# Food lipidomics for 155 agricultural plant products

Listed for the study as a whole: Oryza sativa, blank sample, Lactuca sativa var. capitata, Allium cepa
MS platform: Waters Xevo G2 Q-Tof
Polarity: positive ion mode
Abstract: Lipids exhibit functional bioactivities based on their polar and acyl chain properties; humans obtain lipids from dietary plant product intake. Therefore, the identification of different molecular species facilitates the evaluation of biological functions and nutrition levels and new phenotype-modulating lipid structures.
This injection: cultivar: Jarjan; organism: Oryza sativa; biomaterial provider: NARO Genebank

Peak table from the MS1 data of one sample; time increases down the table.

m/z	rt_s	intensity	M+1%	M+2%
275.1695	213	1.2e3	-	-
450.3581	213	1.0e3	-	-
205.0823	213	9.0e2	-	-
182.1924	213	6.9e2	-	-
246.1333	213	6.1e2	-	-
518.2246	214	1.8e3	-	-
457.2749	214	1.1e3	-	-
246.1698	214	9.2e2	-	-
209.0817	214	6.0e2	-	-
425.3775	215	1.6e3	-	-
129.1028	215	1.3e3	-	-
801.5853	215	9.4e2	62	-
478.3686	215	6.9e2	-	-
203.1265	215	6.5e2	-	-
209.1171	216	6.7e2	-	-
185.0892	216	6.5e2	-	-
293.1724	216	6.2e2	-	-
155.1043	217	1.1e3	-	-
141.0925	217	7.4e2	-	-
244.1542	217	7.2e2	-	-
740.5097	218	8.8e2	-	-
199.1673	218	6.0e2	-	-
251.1861	219	1.5e3	-	-
243.1240	219	9.6e2	-	-
225.1097	219	9.4e2	-	-
171.1525	219	8.5e2	-	-
253.1770	219	7.6e2	-	-
195.1400	220	7.6e2	-	-
261.1517	220	5.9e2	-	-
608.4632	220	1.4e3	-	-
728.5218	221	1.1e3	45	-
678.5113	221	8.8e2	-	-
205.0876	221	8.8e2	-	-
187.0974	221	7.1e2	-	-
269.1381	221	6.8e2	-	-
139.0772	221	6.6e2	-	-
185.1219	221	6.5e2	-	-
197.1539	222	7.6e2	-	-
243.1266	223	6.7e2	-	-
533.2390	224	1.6e3	-	-
